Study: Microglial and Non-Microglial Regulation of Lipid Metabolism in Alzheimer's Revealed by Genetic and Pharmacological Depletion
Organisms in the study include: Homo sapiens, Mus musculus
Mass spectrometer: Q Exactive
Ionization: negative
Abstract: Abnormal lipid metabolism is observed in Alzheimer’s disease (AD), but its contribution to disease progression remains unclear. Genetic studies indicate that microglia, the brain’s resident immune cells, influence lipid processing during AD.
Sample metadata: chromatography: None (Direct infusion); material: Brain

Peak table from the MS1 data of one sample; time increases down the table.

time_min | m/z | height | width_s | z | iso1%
0.04 | 526.972 | 4.7e4 | 3 | - | -
0.04 | 794.493 | 4.1e4 | 5 | - | -
0.05 | 926.516 | 4.2e4 | 6 | - | -
0.06 | 905.516 | 4.2e4 | 5 | - | -
0.14 | 852.524 | 4.4e4 | 7 | - | -
0.15 | 641.524 | 4.4e4 | 5 | - | -
0.58 | 742.936 | 4.0e4 | 4 | - | -
0.58 | 819.610 | 3.8e4 | 3 | - | -
0.59 | 905.598 | 4.1e4 | 6 | - | -
0.60 | 628.380 | 4.4e4 | 4 | - | -
0.62 | 865.567 | 3.7e4 | 6 | - | -
0.63 | 887.844 | 4.5e4 | 4 | - | -
0.63 | 629.373 | 4.5e4 | 6 | - | -
0.64 | 849.572 | 4.3e4 | 6 | - | -
0.65 | 769.459 | 4.2e4 | 6 | - | -
0.69 | 886.442 | 4.5e4 | 8 | - | -
0.69 | 807.674 | 4.3e4 | 4 | - | -
0.69 | 873.636 | 3.7e4 | 5 | - | -
0.69 | 776.398 | 3.7e4 | 4 | - | -
0.69 | 500.252 | 3.3e4 | 5 | - | -
0.70 | 786.498 | 3.3e4 | 6 | - | -
0.71 | 838.519 | 4.3e4 | 9 | - | -
0.72 | 831.486 | 4.2e4 | 4 | - | -
0.72 | 759.469 | 3.6e4 | 5 | - | -
0.73 | 848.563 | 3.4e4 | 3 | - | -
0.74 | 819.609 | 4.4e4 | 19 | - | -
0.74 | 680.571 | 4.2e4 | 5 | - | -
0.74 | 843.590 | 4.0e4 | 24 | - | -
0.74 | 877.668 | 3.9e4 | 3 | - | -
0.74 | 862.550 | 3.8e4 | 4 | - | -
0.74 | 918.830 | 3.7e4 | 3 | - | -
0.75 | 725.524 | 4.5e4 | 3 | - | -
0.75 | 660.951 | 4.1e4 | 4 | - | -
0.76 | 824.527 | 4.4e4 | 9 | - | -
0.76 | 656.572 | 4.2e4 | 11 | - | -
0.78 | 802.493 | 4.2e4 | 6 | - | -
0.78 | 856.496 | 4.4e4 | 17 | - | -
0.79 | 844.484 | 4.6e4 | 7 | - | -
0.82 | 590.497 | 4.2e4 | 7 | - | -
0.82 | 904.651 | 4.0e4 | 4 | - | -
0.82 | 848.516 | 3.9e4 | 4 | - | -
0.82 | 831.627 | 3.6e4 | 6 | - | -
0.83 | 740.516 | 3.4e4 | 4 | - | -
0.83 | 599.317 | 3.2e4 | 4 | - | -
0.84 | 851.517 | 4.2e4 | 15 | - | -
0.85 | 886.504 | 3.7e4 | 7 | - | -
0.87 | 658.431 | 4.2e4 | 5 | - | -
0.88 | 866.500 | 4.0e4 | 3 | - | -
0.88 | 852.638 | 4.0e4 | 5 | - | -
0.88 | 680.571 | 3.8e4 | 6 | - | -
0.89 | 842.929 | 4.4e4 | 17 | - | -
0.89 | 650.400 | 4.4e4 | 3 | - | -
0.89 | 833.502 | 4.0e4 | 7 | - | -
0.89 | 823.540 | 3.8e4 | 7 | - | -
0.89 | 810.596 | 3.6e4 | 13 | - | -
0.90 | 802.493 | 3.7e4 | 4 | - | -
0.91 | 849.572 | 3.3e4 | 4 | - | -
0.97 | 824.527 | 3.8e4 | 4 | - | -
0.97 | 544.369 | 3.3e4 | 3 | - | -
0.99 | 776.495 | 4.3e4 | 10 | - | -
0.99 | 554.951 | 3.9e4 | 4 | - | -
0.99 | 822.630 | 3.9e4 | 5 | - | -
1.00 | 879.522 | 4.6e4 | 10 | - | -
1.00 | 776.939 | 4.1e4 | 7 | - | -
1.00 | 810.941 | 3.7e4 | 4 | - | -
1.01 | 821.606 | 4.6e4 | 6 | - | -
1.01 | 769.458 | 4.2e4 | 16 | - | -
1.01 | 684.471 | 3.9e4 | 4 | - | -
1.02 | 753.559 | 4.2e4 | 9 | - | -
1.02 | 711.451 | 3.5e4 | 5 | - | -
1.02 | 867.662 | 3.3e4 | 4 | - | -
1.03 | 873.593 | 4.5e4 | 36 | - | -
1.03 | 835.574 | 3.7e4 | 7 | - | -
1.04 | 919.596 | 4.6e4 | 15 | - | -
1.04 | 873.520 | 4.5e4 | 15 | - | -
1.04 | 628.379 | 4.5e4 | 4 | - | -
1.04 | 818.606 | 4.2e4 | 14 | - | -
1.05 | 746.408 | 4.5e4 | 16 | - | -
1.05 | 740.424 | 4.1e4 | 8 | - | -
1.06 | 859.658 | 4.7e4 | 9 | - | -
1.06 | 802.493 | 4.4e4 | 17 | - | -
1.06 | 759.469 | 4.2e4 | 5 | - | -
1.06 | 554.951 | 3.8e4 | 7 | - | -
1.06 | 726.943 | 3.8e4 | 5 | - | -
1.06 | 806.498 | 3.8e4 | 9 | - | -
1.06 | 810.597 | 3.8e4 | 3 | - | -
1.07 | 590.497 | 4.6e4 | 13 | - | -
1.08 | 917.510 | 4.4e4 | 11 | - | -
1.09 | 848.516 | 3.8e4 | 7 | - | -
1.09 | 826.348 | 3.5e4 | 6 | - | -
1.10 | 824.528 | 4.3e4 | 7 | - | -
1.10 | 884.470 | 4.0e4 | 10 | - | -
1.11 | 720.936 | 4.4e4 | 8 | - | -
1.11 | 906.592 | 4.4e4 | 7 | - | -
1.11 | 852.637 | 4.4e4 | 17 | - | -
1.11 | 858.550 | 4.2e4 | 4 | - | -
1.11 | 905.598 | 4.0e4 | 5 | - | -
1.11 | 920.589 | 3.9e4 | 4 | - | -
1.11 | 886.920 | 3.9e4 | 7 | - | -
1.11 | 591.399 | 3.8e4 | 4 | - | -
1.11 | 794.493 | 3.6e4 | 9 | - | -
1.11 | 714.503 | 3.4e4 | 6 | - | -
1.11 | 862.553 | 3.1e4 | 5 | - | -
1.12 | 843.590 | 4.6e4 | 16 | - | -
1.12 | 819.487 | 4.2e4 | 4 | - | -
1.12 | 609.946 | 4.1e4 | 8 | - | -
1.12 | 874.603 | 3.9e4 | 3 | - | -
1.12 | 899.488 | 3.3e4 | 4 | - | -
1.12 | 849.571 | 3.1e4 | 5 | - | -
1.13 | 542.949 | 3.6e4 | 4 | - | -
1.14 | 628.379 | 4.0e4 | 6 | - | -
1.14 | 867.517 | 3.5e4 | 6 | - | -
1.16 | 852.524 | 4.5e4 | 14 | - | -
1.17 | 851.521 | 4.1e4 | 13 | - | -
1.18 | 838.519 | 4.3e4 | 9 | - | -
1.19 | 780.582 | 4.6e4 | 7 | - | -
1.19 | 833.503 | 4.4e4 | 5 | - | -
1.19 | 819.609 | 3.7e4 | 11 | - | -
1.19 | 650.400 | 3.6e4 | 12 | - | -
1.19 | 830.588 | 3.3e4 | 4 | - | -
1.19 | 807.675 | 4.0e4 | 16 | - | -
1.19 | 552.270 | 4.0e4 | 8 | - | -
1.19 | 842.929 | 3.9e4 | 3 | - | -
1.19 | 814.515 | 2.9e4 | 5 | - | -
1.20 | 879.522 | 3.4e4 | 4 | - | -
1.21 | 917.510 | 4.2e4 | 12 | - | -
1.21 | 872.670 | 2.9e4 | 5 | - | -
1.22 | 858.549 | 4.3e4 | 4 | - | -
1.22 | 795.593 | 3.6e4 | 4 | - | -
1.22 | 822.630 | 3.5e4 | 5 | - | -
1.22 | 755.498 | 3.3e4 | 6 | - | -
1.22 | 859.658 | 3.2e4 | 7 | - | -
1.23 | 814.719 | 4.7e4 | 6 | - | -
1.23 | 818.606 | 4.4e4 | 10 | - | -
1.23 | 861.545 | 4.3e4 | 6 | - | -
1.23 | 629.373 | 3.7e4 | 7 | - | -
1.25 | 680.571 | 4.7e4 | 2 | - | -
1.25 | 559.950 | 4.2e4 | 5 | - | -
1.25 | 806.498 | 3.9e4 | 9 | - | -
1.26 | 889.668 | 4.4e4 | 6 | - | -
1.26 | 844.484 | 4.4e4 | 8 | - | -
1.27 | 876.482 | 4.0e4 | 4 | - | -
1.27 | 867.517 | 3.8e4 | 4 | - | -
1.27 | 846.477 | 3.7e4 | 9 | - | -
1.28 | 628.379 | 4.4e4 | 7 | - | -
1.28 | 864.612 | 4.3e4 | 5 | - | -
1.28 | 870.925 | 4.1e4 | 5 | - | -
1.28 | 866.500 | 3.7e4 | 4 | - | -
1.28 | 821.606 | 3.4e4 | 5 | - | -
1.29 | 742.494 | 4.2e4 | 13 | - | -
1.31 | 795.593 | 4.3e4 | 5 | - | -
1.31 | 919.596 | 4.0e4 | 5 | - | -
1.31 | 911.463 | 3.6e4 | 5 | - | -
1.33 | 824.527 | 4.5e4 | 9 | - | -
1.33 | 641.524 | 4.3e4 | 16 | - | -
1.34 | 542.371 | 4.4e4 | 9 | - | -
1.34 | 714.504 | 4.0e4 | 7 | - | -
1.34 | 848.562 | 3.7e4 | 7 | - | -
1.36 | 848.516 | 4.7e4 | 18 | - | -
1.36 | 568.265 | 4.0e4 | 11 | - | -
1.37 | 886.504 | 4.2e4 | 6 | - | -
1.40 | 900.482 | 4.5e4 | 6 | - | -
1.40 | 851.588 | 4.4e4 | 8 | - | -
1.40 | 874.603 | 4.5e4 | 4 | - | -
1.40 | 500.252 | 4.0e4 | 4 | - | -
1.41 | 591.399 | 4.2e4 | 7 | - | -
1.41 | 903.520 | 4.1e4 | 12 | - | -
1.41 | 816.544 | 3.5e4 | 5 | - | -
1.42 | 906.592 | 4.5e4 | 10 | - | -
1.42 | 872.670 | 3.9e4 | 4 | - | -
1.43 | 876.483 | 4.6e4 | 6 | - | -
1.43 | 832.540 | 4.5e4 | 7 | - | -
1.44 | 642.942 | 4.7e4 | 7 | - | -
1.44 | 920.589 | 3.7e4 | 11 | - | -
1.45 | 861.545 | 4.7e4 | 9 | - | -
1.45 | 818.606 | 4.3e4 | 9 | - | -
1.46 | 628.380 | 4.5e4 | 8 | - | -
1.46 | 769.458 | 4.3e4 | 7 | - | -
1.46 | 738.537 | 4.2e4 | 6 | - | -
1.46 | 590.497 | 4.5e4 | 7 | - | -
1.46 | 886.920 | 4.2e4 | 15 | - | -
1.47 | 759.470 | 4.4e4 | 5 | - | -
1.48 | 542.949 | 4.7e4 | 8 | - | -
1.48 | 552.270 | 4.7e4 | 13 | - | -
1.48 | 886.442 | 4.4e4 | 12 | - | -
1.48 | 824.527 | 3.2e4 | 3 | - | -
1.52 | 835.605 | 3.8e4 | 3 | - | -
1.52 | 835.573 | 3.1e4 | 5 | - | -
1.53 | 568.264 | 4.6e4 | 5 | - | -
1.53 | 820.539 | 4.6e4 | 11 | - | -
1.53 | 919.596 | 4.1e4 | 12 | - | -
1.53 | 558.403 | 4.1e4 | 5 | - | -
1.53 | 851.521 | 3.4e4 | 5 | - | -
1.54 | 902.634 | 4.6e4 | 15 | - | -
1.54 | 856.533 | 4.5e4 | 5 | - | -
1.54 | 858.549 | 4.5e4 | 4 | - | -
1.54 | 819.572 | 4.0e4 | 5 | - | -
1.58 | 845.543 | 4.7e4 | 6 | - | -
1.59 | 848.563 | 4.5e4 | 8 | - | -
1.60 | 843.590 | 3.6e4 | 6 | - | -
